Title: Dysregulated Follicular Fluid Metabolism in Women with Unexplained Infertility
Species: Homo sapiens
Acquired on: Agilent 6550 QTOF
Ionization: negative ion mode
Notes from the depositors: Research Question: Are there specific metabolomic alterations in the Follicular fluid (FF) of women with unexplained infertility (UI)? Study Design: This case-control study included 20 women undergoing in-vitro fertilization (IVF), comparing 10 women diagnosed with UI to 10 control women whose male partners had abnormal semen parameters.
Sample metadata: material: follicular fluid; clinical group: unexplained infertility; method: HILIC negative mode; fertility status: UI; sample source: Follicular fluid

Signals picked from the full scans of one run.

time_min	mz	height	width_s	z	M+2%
8.77	364.8798	4.3e2	16	-	-
8.77	176.0453	4.3e2	34	-	-
8.77	268.9511	4.2e2	11	-	-
8.77	304.9876	3.1e2	21	-	-
8.79	784.8426	8.4e2	62	-	-
8.79	656.8865	5.9e2	65	-	-
8.79	186.9986	5.3e2	12	-	-
8.79	178.8245	4.6e2	13	-	-
8.79	245.0949	4.2e2	14	-	-
8.79	292.9831	4.0e2	17	-	-
8.80	628.8733	8.9e2	69	-	-
8.80	786.8430	7.8e2	55	-	-
8.80	800.8183	7.5e2	31	-	-
8.80	274.9929	4.2e2	17	-	-
8.80	146.9635	4.2e2	27	-	-
8.80	780.8253	3.8e2	24	-	-
8.80	322.9935	3.1e2	14	-	-
8.80	121.0300	2.8e2	13	-	-
8.84	364.0978	1.1e3	21	-	-
8.84	394.9890	7.2e2	41	-	-
8.84	183.8351	3.6e2	21	-	-
8.84	367.0028	3.1e2	18	-	-
8.88	651.8742	4.0e2	18	-	-
8.88	353.8396	4.0e2	36	-	-
8.88	144.8718	3.8e2	12	-	-
8.88	339.0077	3.6e2	27	-	-
8.88	318.0553	2.7e2	12	-	-
8.93	373.0099	5.8e2	34	-	-
8.93	171.0437	5.2e2	24	-	-
8.93	224.9932	5.0e2	12	-	-
8.93	442.8967	4.5e2	28	-	-
8.93	670.8616	4.4e2	57	-	-
8.93	266.9855	4.3e2	39	-	-
8.95	180.9892	9.2e2	46	-	-
8.95	500.9144	7.8e2	74	-	-
8.95	385.9378	7.0e2	49	-	-
8.95	530.9642	4.6e2	30	-	-
8.95	268.9550	4.5e2	16	-	-
8.95	222.8451	4.1e2	14	-	-
8.95	172.9420	3.0e2	18	-	-
8.96	226.9744	8.1e2	17	-	-
8.96	666.9389	7.7e2	70	-	-
8.98	158.9785	8.9e2	42	-	-
8.98	132.9953	5.1e2	27	-	-
8.98	286.1175	5.1e2	17	-	-
8.98	326.9847	3.8e2	14	-	-
8.98	645.2445	3.6e2	5	-	-
9.00	166.9943	6.5e2	59	-	-
9.00	152.9787	4.3e2	14	-	-
9.04	308.9982	5.5e2	29	-	-
9.04	306.9969	5.0e2	21	-	-
9.04	128.9974	4.9e2	16	-	-
9.07	644.8508	9.3e2	58	-	-
9.07	222.8419	5.7e2	103	-	-
9.07	177.0211	5.3e2	16	-	-
9.13	521.9123	3.8e2	15	-	-
9.13	290.8746	3.7e2	13	-	-
9.13	302.9850	2.9e2	15	-	-
9.14	163.0012	6.6e2	23	-	-
9.14	121.0293	5.0e2	16	-	-
9.14	785.8458	3.8e2	41	-	-
9.16	138.8593	2.7e2	13	-	-
9.18	155.8659	6.6e2	26	-	-
9.18	164.9267	4.7e2	36	-	-
9.18	802.9141	3.1e2	12	-	-
9.19	127.0018	4.7e2	23	-	-
9.19	644.9481	3.3e2	9	-	-
9.21	236.9883	4.5e2	13	-	-
9.25	230.9884	8.4e2	31	-	-
9.25	205.1602	4.5e2	19	-	-
9.25	223.0029	3.8e2	8	-	-
9.30	226.9788	1.0e3	43	-	-
9.30	110.9838	7.0e2	47	-	-
9.30	208.9855	5.6e2	31	-	-
9.30	176.9959	4.2e2	19	-	-
9.30	382.9134	3.7e2	41	-	-
9.30	264.9366	3.6e2	12	-	-
9.30	442.8952	3.3e2	8	-	-
9.32	153.0197	6.0e2	46	-	-
9.32	170.9870	6.0e2	44	-	-
9.32	373.0106	4.6e2	10	-	-
9.32	109.0295	4.5e2	17	-	-
9.32	307.0012	3.8e2	12	-	-
9.32	318.0562	3.8e2	11	-	-
9.32	178.8249	2.5e2	11	-	-
9.33	114.9890	5.5e2	108	-	-
9.33	165.8365	5.0e2	32	-	-
9.33	353.8411	4.0e2	8	-	-
9.33	401.0083	3.3e2	24	-	-
9.35	175.8282	6.1e2	149	-	-
9.35	199.0008	5.8e2	40	-	-
9.35	358.9969	5.2e2	32	-	-
9.35	323.0064	4.4e2	9	-	-
9.35	394.9835	4.2e2	25	-	-
9.35	188.9985	3.6e2	24	-	-
9.35	515.9007	3.3e2	14	-	-
9.35	245.0968	3.1e2	9	-	-
9.35	321.0095	3.1e2	33	-	-
9.37	228.9922	8.4e2	21	-	-
9.37	170.9910	5.1e2	21	-	-
